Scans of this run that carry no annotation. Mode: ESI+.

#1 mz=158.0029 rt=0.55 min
m=78.997;h=145
m=97.008;h=420
m=106.992;h=609
m=125.002;h=1000
m=130.008;h=23
m=148.018;h=27
m=158.003;h=24

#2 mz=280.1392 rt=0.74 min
m=110.060;h=178
m=134.060;h=192
m=152.071;h=207
m=170.081;h=172
m=212.091;h=258
m=230.102;h=302
m=244.118;h=307
m=248.113;h=1000
m=262.128;h=759
m=280.137;h=974

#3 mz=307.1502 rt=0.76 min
m=134.060;h=476
m=142.939;h=662
m=152.071;h=546
m=193.098;h=607
m=194.082;h=636
m=235.108;h=988
m=253.118;h=792
m=271.129;h=715
m=275.124;h=510
m=289.140;h=1000

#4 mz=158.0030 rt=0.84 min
m=78.997;h=119
m=84.960;h=45
m=97.008;h=390
m=98.060;h=50
m=98.975;h=29
m=106.992;h=562
m=111.968;h=24
m=125.003;h=1000
m=126.055;h=27
m=158.003;h=28

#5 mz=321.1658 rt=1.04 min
m=134.060;h=712
m=193.097;h=433
m=194.081;h=657
m=212.092;h=324
m=235.108;h=450
m=253.119;h=419
m=271.129;h=437
m=289.140;h=683
m=303.155;h=259
m=321.168;h=1000

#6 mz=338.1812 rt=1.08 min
m=98.060;h=157
m=121.028;h=180
m=142.086;h=149
m=144.102;h=217
m=160.097;h=1000
m=174.113;h=144
m=181.049;h=135
m=288.145;h=135
m=306.155;h=511
m=338.183;h=658

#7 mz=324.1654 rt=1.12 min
m=84.045;h=401
m=116.071;h=155
m=128.071;h=182
m=130.086;h=599
m=146.081;h=1000
m=162.076;h=197
m=274.129;h=193
m=292.139;h=923
m=306.155;h=168
m=324.169;h=598

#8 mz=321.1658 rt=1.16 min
m=125.071;h=406
m=134.060;h=325
m=135.044;h=343
m=193.097;h=779
m=194.081;h=729
m=235.108;h=1000
m=253.119;h=977
m=271.129;h=599
m=289.139;h=741
m=321.168;h=776

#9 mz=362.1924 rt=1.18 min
m=110.060;h=95
m=134.060;h=80
m=194.081;h=153
m=235.108;h=97
m=253.119;h=82
m=303.155;h=118
m=313.139;h=120
m=330.166;h=157
m=345.166;h=317
m=362.195;h=1000

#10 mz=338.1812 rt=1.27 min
m=98.060;h=228
m=100.112;h=175
m=118.086;h=493
m=130.086;h=155
m=142.086;h=143
m=144.102;h=276
m=160.097;h=1000
m=306.155;h=493
m=320.171;h=199
m=338.183;h=982

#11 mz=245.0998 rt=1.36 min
m=83.049;h=26
m=84.044;h=26
m=110.060;h=40
m=111.044;h=26
m=126.055;h=29
m=156.102;h=27
m=167.082;h=39
m=168.065;h=27
m=185.092;h=39
m=245.100;h=1000

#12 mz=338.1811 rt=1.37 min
m=84.045;h=155
m=88.076;h=205
m=98.060;h=252
m=118.086;h=493
m=130.086;h=191
m=144.102;h=263
m=160.097;h=1000
m=306.155;h=640
m=320.172;h=137
m=338.185;h=812

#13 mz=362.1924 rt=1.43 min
m=134.060;h=102
m=176.070;h=88
m=194.081;h=170
m=235.108;h=91
m=236.092;h=80
m=253.118;h=87
m=295.129;h=75
m=313.139;h=85
m=330.166;h=89
m=362.196;h=1000

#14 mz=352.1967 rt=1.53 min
m=88.076;h=306
m=98.060;h=382
m=111.044;h=203
m=118.086;h=288
m=132.102;h=293
m=142.086;h=321
m=160.097;h=405
m=174.112;h=1000
m=320.170;h=275
m=352.200;h=575

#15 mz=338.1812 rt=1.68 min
m=88.076;h=285
m=98.060;h=180
m=118.086;h=141
m=130.086;h=343
m=144.102;h=275
m=146.081;h=228
m=160.097;h=482
m=274.128;h=237
m=288.145;h=132
m=306.155;h=1000

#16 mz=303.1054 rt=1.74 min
m=82.065;h=34
m=110.060;h=27
m=111.044;h=21
m=128.070;h=23
m=152.071;h=27
m=169.098;h=25
m=209.093;h=22
m=212.091;h=26
m=271.129;h=30
m=303.105;h=1000

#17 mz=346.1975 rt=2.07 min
m=112.076;h=114
m=136.076;h=96
m=172.097;h=90
m=178.086;h=190
m=212.139;h=244
m=238.107;h=139
m=287.160;h=193
m=288.144;h=188
m=314.171;h=190
m=346.201;h=1000

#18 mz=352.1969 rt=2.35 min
m=85.029;h=307
m=88.076;h=418
m=97.065;h=193
m=112.076;h=279
m=143.070;h=217
m=144.102;h=453
m=160.097;h=748
m=174.113;h=743
m=186.112;h=208
m=320.171;h=1000

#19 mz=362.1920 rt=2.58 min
m=97.076;h=60
m=135.044;h=52
m=187.108;h=63
m=194.081;h=68
m=253.118;h=164
m=295.130;h=71
m=303.155;h=380
m=330.168;h=75
m=345.166;h=493
m=362.195;h=1000

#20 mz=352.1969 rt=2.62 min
m=84.045;h=135
m=85.029;h=107
m=87.044;h=164
m=88.076;h=204
m=128.071;h=154
m=144.102;h=926
m=160.097;h=1000
m=288.146;h=84
m=302.159;h=151
m=320.171;h=784

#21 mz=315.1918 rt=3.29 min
m=149.060;h=556
m=163.075;h=637
m=187.112;h=443
m=194.118;h=895
m=205.086;h=440
m=251.092;h=482
m=254.139;h=1000
m=283.163;h=569
m=297.184;h=462
m=298.126;h=543

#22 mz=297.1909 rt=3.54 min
m=89.060;h=1000
m=107.086;h=461
m=124.076;h=534
m=139.075;h=531
m=159.081;h=459
m=187.111;h=476
m=191.105;h=482
m=237.123;h=473
m=279.132;h=975
m=280.117;h=916

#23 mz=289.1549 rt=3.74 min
m=214.110;h=31
m=229.134;h=110
m=242.105;h=32
m=257.128;h=1000
m=271.108;h=53

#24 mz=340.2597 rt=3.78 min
m=96.081;h=206
m=113.107;h=94
m=114.091;h=223
m=155.034;h=104
m=181.050;h=130
m=209.165;h=498
m=227.176;h=201
m=322.129;h=103
m=322.249;h=1000
m=340.257;h=960

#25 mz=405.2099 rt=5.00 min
m=253.121;h=42
m=281.118;h=34
m=295.132;h=34
m=327.125;h=35
m=341.138;h=40
m=345.141;h=38
m=373.135;h=32
m=387.143;h=80
m=387.196;h=52
m=405.206;h=1000

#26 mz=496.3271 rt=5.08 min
m=83.049;h=73
m=122.096;h=188
m=163.076;h=65
m=194.154;h=69
m=428.283;h=91
m=442.296;h=171
m=460.306;h=1000
m=461.193;h=66
m=478.317;h=380
m=496.330;h=817

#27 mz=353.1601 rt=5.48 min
m=173.096;h=598
m=229.122;h=787
m=257.118;h=652
m=271.133;h=637
m=275.128;h=666
m=289.144;h=810
m=293.147;h=785
m=317.139;h=683
m=335.150;h=1000
m=353.163;h=989

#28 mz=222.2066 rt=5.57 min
m=148.076;h=45
m=149.023;h=1000
m=190.086;h=28

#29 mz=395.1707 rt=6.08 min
m=225.127;h=439
m=257.117;h=522
m=271.133;h=604
m=299.128;h=630
m=317.139;h=737
m=331.154;h=620
m=359.149;h=549
m=363.150;h=482
m=377.159;h=743
m=395.173;h=1000

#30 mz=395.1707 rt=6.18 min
m=101.060;h=292
m=118.086;h=352
m=157.086;h=579
m=271.133;h=333
m=299.128;h=384
m=317.139;h=305
m=331.154;h=349
m=363.150;h=289
m=377.157;h=376
m=395.171;h=1000

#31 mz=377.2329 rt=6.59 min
m=85.065;h=892
m=197.132;h=729
m=215.143;h=517
m=239.143;h=402
m=239.180;h=369
m=257.190;h=1000
m=281.190;h=400
m=299.200;h=629
m=359.222;h=676
m=377.235;h=501

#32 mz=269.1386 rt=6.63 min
m=149.096;h=160
m=167.070;h=338
m=177.091;h=152
m=191.107;h=242
m=205.123;h=188
m=209.117;h=264
m=223.133;h=320
m=237.113;h=184
m=251.128;h=728
m=269.136;h=1000

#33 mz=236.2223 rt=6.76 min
m=125.036;h=65
m=136.052;h=203
m=139.052;h=61
m=142.123;h=247
m=162.091;h=133
m=176.105;h=42
m=177.128;h=40
m=194.154;h=62
m=195.115;h=1000
m=204.102;h=116

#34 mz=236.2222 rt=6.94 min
m=137.096;h=51
m=149.096;h=27
m=159.080;h=21
m=163.112;h=33
m=191.143;h=1000
m=195.115;h=65
m=219.138;h=31

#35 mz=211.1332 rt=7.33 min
m=85.065;h=531
m=99.044;h=586
m=107.049;h=402
m=113.060;h=366
m=133.101;h=566
m=135.080;h=459
m=151.112;h=253
m=175.112;h=278
m=193.122;h=244
m=211.130;h=1000

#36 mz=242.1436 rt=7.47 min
m=105.033;h=202
m=149.060;h=1000
m=186.081;h=183
m=242.143;h=104

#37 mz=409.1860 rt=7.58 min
m=83.049;h=468
m=243.138;h=464
m=271.133;h=534
m=285.149;h=569
m=299.128;h=458
m=313.144;h=528
m=331.154;h=641
m=359.148;h=460
m=377.162;h=385
m=409.190;h=1000

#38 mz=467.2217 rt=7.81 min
m=84.960;h=161
m=179.038;h=120
m=192.138;h=21
m=197.049;h=74
m=248.096;h=22
m=266.106;h=43
m=276.091;h=518
m=294.101;h=1000
m=312.112;h=70
m=317.118;h=55

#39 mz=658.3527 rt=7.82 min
m=84.960;h=88
m=179.038;h=68
m=192.138;h=85
m=197.048;h=36
m=266.106;h=26
m=276.091;h=586
m=294.101;h=1000
m=312.112;h=71
m=317.117;h=53
m=467.222;h=145

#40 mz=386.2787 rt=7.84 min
m=100.076;h=27
m=119.049;h=302
m=120.052;h=362
m=121.055;h=179
m=122.057;h=51
m=192.138;h=466
m=193.142;h=1000
m=194.144;h=956
m=195.147;h=398

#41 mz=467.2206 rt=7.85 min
m=84.960;h=173
m=179.038;h=126
m=197.048;h=81
m=248.096;h=27
m=266.106;h=46
m=276.091;h=563
m=294.101;h=1000
m=312.112;h=79
m=317.117;h=50
m=449.273;h=25

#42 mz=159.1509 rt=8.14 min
m=102.091;h=801
m=103.095;h=1000
m=117.110;h=42

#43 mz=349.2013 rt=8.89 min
m=95.086;h=194
m=107.086;h=188
m=123.080;h=1000
m=203.107;h=187
m=219.102;h=215
m=257.154;h=393
m=271.169;h=199
m=285.185;h=257
m=313.179;h=254
m=331.190;h=401

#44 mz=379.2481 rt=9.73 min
m=81.070;h=641
m=95.086;h=813
m=105.034;h=914
m=107.086;h=705
m=119.086;h=727
m=121.101;h=549
m=147.117;h=668
m=159.117;h=627
m=165.127;h=762
m=301.217;h=1000

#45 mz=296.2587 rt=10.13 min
m=81.070;h=301
m=90.091;h=609
m=91.054;h=427
m=95.086;h=359
m=107.086;h=222
m=109.101;h=205
m=121.101;h=174
m=223.123;h=227
m=251.237;h=193
m=296.261;h=1000

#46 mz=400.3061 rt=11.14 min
m=89.060;h=239
m=93.070;h=83
m=111.117;h=1000
m=121.101;h=146
m=129.127;h=899
m=131.086;h=129
m=149.096;h=334
m=167.107;h=517
m=199.169;h=181
m=400.312;h=576

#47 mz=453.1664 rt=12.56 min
m=371.163;h=175
m=385.179;h=1000
m=426.208;h=20

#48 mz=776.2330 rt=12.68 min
m=91.057;h=678
m=167.056;h=264
m=223.064;h=333
m=225.043;h=250
m=285.010;h=706
m=299.062;h=901
m=355.070;h=1000
m=359.029;h=618
m=371.101;h=266
m=429.089;h=229

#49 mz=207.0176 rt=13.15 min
m=115.964;h=1000
m=116.972;h=76
m=133.975;h=256
m=148.087;h=49
m=156.991;h=47
m=165.114;h=79
m=165.991;h=86
m=166.097;h=27
m=184.002;h=119
m=190.097;h=39

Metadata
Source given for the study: environmental samples
Mass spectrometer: Q Exactive
Preparation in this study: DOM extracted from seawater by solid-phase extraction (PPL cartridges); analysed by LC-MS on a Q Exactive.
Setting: coral reef
Material: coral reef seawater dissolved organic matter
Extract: solid-phase extraction (PPL)
Method: Q Exactive LC-MS
Dataset: DOM - Curacao Coral Reef
Keywords: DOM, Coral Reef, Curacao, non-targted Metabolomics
